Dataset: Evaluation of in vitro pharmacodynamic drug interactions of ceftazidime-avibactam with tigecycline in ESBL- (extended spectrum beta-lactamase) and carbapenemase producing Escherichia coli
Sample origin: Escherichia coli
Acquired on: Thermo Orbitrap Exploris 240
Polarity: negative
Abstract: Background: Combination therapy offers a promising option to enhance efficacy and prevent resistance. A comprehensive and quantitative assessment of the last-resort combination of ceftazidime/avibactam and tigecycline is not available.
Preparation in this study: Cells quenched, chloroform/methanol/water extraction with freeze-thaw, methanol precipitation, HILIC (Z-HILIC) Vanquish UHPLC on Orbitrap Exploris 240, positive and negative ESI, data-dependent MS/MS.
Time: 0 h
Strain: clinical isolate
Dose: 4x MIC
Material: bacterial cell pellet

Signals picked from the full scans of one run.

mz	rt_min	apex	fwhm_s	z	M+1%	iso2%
749.0316	8.88	4.0e5	8	-	-	-
867.0203	8.88	3.0e5	6	-	-	-
445.9881	8.88	2.1e5	5	-	-	-
701.0221	8.89	2.1e6	13	-	-	-
387.0054	8.89	5.5e5	7	-	-	-
96.7576	8.89	4.3e5	10	-	-	-
387.0432	8.90	1.5e6	12	-	-	-
387.0479	8.90	5.6e5	11	-	-	-
386.9207	8.90	5.2e5	11	-	-	-
76.2565	8.90	4.1e5	9	-	-	-
137.7594	8.90	2.5e5	9	-	-	-
70.3380	8.91	1.3e6	10	-	-	-
387.0399	8.91	8.9e5	14	-	-	-
79.4495	8.91	6.2e5	9	-	-	-
850.0225	8.91	4.1e5	9	-	-	-
550.8564	8.91	2.1e5	11	-	-	-
141.0395	8.93	1.7e6	8	-	-	-
283.0287	8.93	5.2e5	16	-	-	-
70.4494	8.93	1.7e5	11	-	-	-
717.0430	8.94	1.5e6	10	1	19	-
472.0373	8.94	4.7e5	11	-	-	-
223.0277	8.94	4.4e5	8	-	-	-
117.2585	8.94	3.1e5	9	-	-	-
140.9945	8.95	1.6e6	9	-	-	-
305.0120	8.95	1.0e6	9	-	-	-
447.0352	8.95	5.0e5	20	-	-	-
386.9252	8.95	4.9e5	14	-	-	-
390.0344	8.95	4.8e5	14	-	-	-
468.8943	8.95	3.0e5	11	-	-	-
456.0175	8.96	8.7e5	14	1	39	-
141.0251	8.96	3.8e5	11	-	-	-
308.0309	8.96	3.2e5	11	-	-	-
831.5371	8.96	2.6e5	5	-	-	-
82.0030	8.96	2.1e5	13	-	-	-
580.0589	8.97	4.2e5	6	-	-	-
662.0616	8.97	3.2e5	5	-	-	-
574.9935	8.97	2.1e5	13	-	-	-
140.9947	8.98	1.5e6	5	-	-	-
141.0217	8.98	1.2e6	16	-	-	-
420.0604	8.98	1.2e6	6	-	-	-
141.0294	8.98	2.2e5	8	-	-	-
170.0437	8.99	1.2e6	6	-	-	-
502.0631	8.99	9.8e5	6	1	22	-
305.0142	8.99	9.4e5	6	-	-	-
584.0657	8.99	7.5e5	6	-	-	-
666.0688	8.99	5.4e5	7	-	-	-
416.0534	8.99	5.4e5	6	-	-	-
498.0559	8.99	4.8e5	6	-	-	-
305.0977	8.99	3.9e5	5	-	-	-
223.0146	8.99	3.8e5	5	-	-	-
731.0122	8.99	2.7e5	11	-	-	-
830.0744	8.99	2.5e5	3	-	-	-
127.0028	8.99	2.1e5	4	-	-	-
738.9991	8.99	2.1e5	13	-	-	-
121.0886	8.99	1.8e5	5	-	-	-
141.0402	9.00	1.4e6	6	-	-	-
256.0538	9.00	4.4e5	6	-	-	-
748.0716	9.00	4.0e5	6	-	-	-
523.0012	9.00	1.9e5	4	-	-	-
727.0189	9.00	1.9e5	7	-	-	-
92.0476	9.01	1.8e6	11	-	-	-
338.0569	9.01	1.1e6	6	-	-	-
305.0359	9.01	7.1e5	9	-	-	-
334.0499	9.01	4.3e5	7	-	-	-
809.0224	9.01	3.4e5	4	-	-	-
427.0189	9.01	3.1e5	12	-	-	-
88.0405	9.03	6.1e5	12	-	-	-
509.0217	9.03	2.4e5	12	-	-	-
610.9877	9.03	1.2e5	5	-	-	-
141.0404	9.04	1.0e6	3	-	-	-
650.0119	9.04	1.4e5	6	-	-	-
492.9907	9.05	1.8e5	11	-	-	-
141.0613	9.05	1.5e5	6	-	-	-
307.9978	9.05	1.4e5	9	-	-	-
196.9945	9.06	4.3e5	6	-	-	-
323.0841	9.06	2.2e5	4	-	-	-
487.0901	9.06	1.6e5	4	-	-	-
448.0371	9.06	8.3e4	7	-	-	-
481.9836	9.06	7.3e4	6	-	-	-
61.9884	9.07	1.5e6	7	-	-	-
159.0777	9.07	7.3e5	5	-	-	-
137.1047	9.07	2.5e5	154	-	-	-
223.0274	9.07	2.1e5	9	-	-	-
821.0027	9.07	1.6e5	9	-	-	-
545.0156	9.07	1.4e5	6	-	-	-
140.9947	9.08	8.7e5	9	-	-	-
241.0808	9.08	7.0e5	6	-	-	-
179.0383	9.08	4.3e5	16	-	-	-
387.0135	9.08	3.0e5	5	-	-	-
345.0160	9.08	2.6e5	19	-	-	-
656.9964	9.08	2.2e5	9	-	-	-
405.0874	9.08	1.7e5	4	-	-	-
552.9908	9.08	1.1e5	14	-	-	-
143.9915	9.09	1.1e6	31	-	-	-
440.9987	9.09	1.5e5	4	-	-	-
263.0128	9.09	1.4e5	11	-	-	-
410.9879	9.09	1.0e5	6	-	-	-
155.0327	9.09	9.2e4	8	-	-	-
130.0875	9.09	9.1e4	3	-	-	-
772.9964	9.09	9.0e4	8	-	-	-
